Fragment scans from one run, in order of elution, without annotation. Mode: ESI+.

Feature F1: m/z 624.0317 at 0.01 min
622.029 <100%>
558.015 <4%>
540.005 <12%>
477.987 <6%>
393.969 <4%>

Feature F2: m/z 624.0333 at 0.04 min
622.029 <100%>
558.015 <4%>
540.004 <13%>
477.989 <4%>

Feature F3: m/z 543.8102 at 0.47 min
543.811 <77%>
471.255 <25%>
456.754 <43%>
427.189 <36%>
414.220 <28%>
409.208 <39%>
408.210 <49%>
392.236 <25%>
391.187 <26%>
366.194 <33%>
365.688 <100%>
357.249 <54%>
357.179 <34%>
352.189 <32%>
351.692 <56%>
348.662 <39%>
343.691 <27%>
343.177 <35%>
334.663 <35%>
323.172 <26%>
313.659 <35%>
295.173 <33%>
294.675 <71%>
252.107 <66%>
245.114 <25%>
244.164 <39%>
235.081 <48%>
226.116 <28%>
211.143 <30%>
183.147 <36%>
175.115 <26%>
158.092 <28%>
147.111 <43%>
130.085 <36%>
115.083 <34%>
110.069 <48%>

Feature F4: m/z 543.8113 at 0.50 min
543.807 <100%>
479.272 <19%>
469.284 <22%>
420.132 <19%>
408.215 <33%>
398.098 <18%>
391.192 <33%>
365.688 <59%>
357.249 <33%>
352.199 <31%>
351.693 <24%>
343.178 <32%>
336.165 <20%>
325.184 <20%>
323.166 <19%>
310.172 <28%>
308.160 <20%>
302.157 <24%>
284.121 <22%>
267.144 <19%>
260.195 <18%>
258.105 <18%>
252.108 <47%>
244.164 <19%>
235.079 <37%>
224.113 <26%>
212.100 <23%>
211.143 <33%>
195.080 <18%>
183.147 <39%>
169.094 <17%>
166.083 <22%>
152.056 <20%>
147.112 <54%>
130.086 <36%>
129.102 <24%>

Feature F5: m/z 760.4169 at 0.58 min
760.416 <100%>
614.307 <6%>
596.301 <3%>
588.332 <6%>
569.283 <3%>
550.207 <3%>
543.278 <3%>
517.300 <5%>
502.225 <4%>
501.231 <10%>
484.193 <4%>
483.214 <4%>
390.197 <8%>
388.256 <9%>
373.174 <8%>
371.231 <6%>
370.243 <8%>
356.175 <3%>
355.159 <4%>
353.178 <4%>
345.175 <5%>
329.143 <10%>
313.191 <3%>
260.194 <8%>
258.111 <8%>
244.129 <9%>
242.151 <3%>
240.096 <3%>
226.118 <12%>
214.152 <3%>
201.086 <7%>
173.091 <10%>
155.079 <4%>
147.072 <3%>
130.084 <4%>
129.102 <6%>

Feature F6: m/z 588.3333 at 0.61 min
588.330 <100%>
586.328 <26%>
586.266 <22%>
428.163 <23%>
416.278 <23%>
414.270 <40%>
373.210 <24%>
367.171 <31%>
357.141 <29%>
286.115 <28%>
284.087 <27%>
276.144 <22%>
272.126 <36%>
258.143 <23%>
255.142 <22%>
254.112 <31%>
248.165 <27%>
243.131 <39%>
242.147 <23%>
242.101 <26%>
229.118 <24%>
211.146 <61%>
209.090 <22%>
202.082 <23%>
200.136 <38%>
187.106 <22%>
187.063 <27%>
186.125 <31%>
183.149 <37%>
173.128 <23%>
147.113 <52%>
136.060 <25%>
133.067 <28%>
129.103 <29%>
110.072 <29%>
101.071 <23%>

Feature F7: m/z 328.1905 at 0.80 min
291.133 <52%>
290.132 <18%>
266.150 <20%>
263.139 <25%>
237.135 <22%>
234.145 <93%>
232.131 <18%>
225.108 <23%>
222.132 <22%>
221.127 <49%>
216.134 <32%>
211.143 <26%>
200.103 <26%>
193.133 <39%>
191.115 <19%>
187.106 <25%>
186.124 <21%>
184.156 <20%>
183.150 <49%>
183.072 <34%>
165.067 <21%>
157.094 <19%>
156.074 <21%>
155.081 <22%>
154.094 <18%>
150.098 <23%>
150.074 <20%>
147.113 <67%>
141.102 <29%>
136.074 <22%>
130.085 <52%>
129.101 <100%>
125.069 <35%>
112.072 <19%>
110.069 <62%>
96.078 <20%>

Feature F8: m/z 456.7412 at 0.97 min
417.154 <19%>
407.707 <31%>
407.206 <58%>
401.198 <20%>
347.191 <31%>
312.159 <24%>
288.119 <17%>
276.152 <28%>
259.145 <23%>
258.142 <41%>
251.150 <46%>
241.123 <18%>
240.135 <18%>
238.133 <41%>
237.134 <95%>
234.142 <16%>
223.153 <57%>
220.107 <40%>
215.141 <17%>
209.137 <46%>
202.083 <17%>
201.085 <18%>
197.128 <21%>
188.070 <19%>
187.070 <27%>
178.132 <22%>
173.092 <21%>
166.059 <88%>
164.115 <28%>
159.074 <22%>
147.111 <57%>
136.074 <41%>
130.084 <42%>
129.101 <47%>
110.071 <100%>
102.053 <19%>

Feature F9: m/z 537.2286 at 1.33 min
535.228 <10%>
520.228 <11%>
513.216 <13%>
450.206 <14%>
422.169 <14%>
420.184 <11%>
376.207 <15%>
347.174 <15%>
330.140 <10%>
309.160 <11%>
305.157 <13%>
293.112 <15%>
288.137 <11%>
277.139 <22%>
276.135 <31%>
262.104 <13%>
234.108 <12%>
229.108 <11%>
219.111 <22%>
216.096 <11%>
197.126 <20%>
191.118 <13%>
191.063 <13%>
177.100 <28%>
175.122 <15%>
173.131 <13%>
172.105 <14%>
157.070 <10%>
136.073 <21%>
134.042 <18%>
130.082 <12%>
129.067 <12%>
121.079 <13%>
120.079 <100%>
116.075 <10%>
103.058 <11%>

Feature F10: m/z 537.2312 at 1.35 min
457.243 <11%>
386.161 <13%>
376.193 <11%>
348.168 <10%>
347.173 <24%>
332.208 <13%>
331.186 <13%>
322.140 <15%>
319.171 <13%>
313.189 <11%>
305.159 <10%>
286.078 <14%>
276.133 <45%>
262.100 <12%>
248.139 <10%>
245.114 <14%>
224.107 <12%>
223.156 <10%>
217.085 <19%>
212.106 <12%>
207.117 <14%>
205.098 <14%>
200.106 <16%>
197.124 <12%>
191.066 <17%>
189.085 <14%>
185.097 <11%>
177.100 <11%>
156.077 <13%>
141.105 <12%>
136.074 <12%>
129.105 <12%>
129.064 <16%>
121.087 <11%>
120.080 <100%>
110.068 <13%>

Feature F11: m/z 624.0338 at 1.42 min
622.028 <100%>
558.013 <4%>
540.006 <13%>
477.988 <6%>

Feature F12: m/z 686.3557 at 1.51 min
686.366 <50%>
629.992 <17%>
624.047 <17%>
623.034 <40%>
622.026 <100%>
542.302 <18%>
541.333 <19%>
524.591 <16%>
512.282 <22%>
485.236 <20%>
477.989 <16%>
470.222 <20%>
422.153 <17%>
416.182 <18%>
415.242 <16%>
399.151 <15%>
374.660 <16%>
360.134 <15%>
359.165 <17%>
331.197 <31%>
314.175 <19%>
301.157 <15%>
251.089 <16%>
250.119 <16%>
244.126 <19%>
234.141 <40%>
231.097 <38%>
226.153 <20%>
216.131 <34%>
216.101 <19%>
208.103 <18%>
203.108 <21%>
198.086 <15%>
166.089 <17%>
166.053 <20%>
130.089 <16%>

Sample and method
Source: Mus musculus
Acquired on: maXis
Preparation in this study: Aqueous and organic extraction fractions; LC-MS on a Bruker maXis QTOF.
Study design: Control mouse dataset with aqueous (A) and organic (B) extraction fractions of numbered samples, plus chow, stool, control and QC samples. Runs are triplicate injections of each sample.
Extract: aqueous
Data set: Mouse dataset
MassIVE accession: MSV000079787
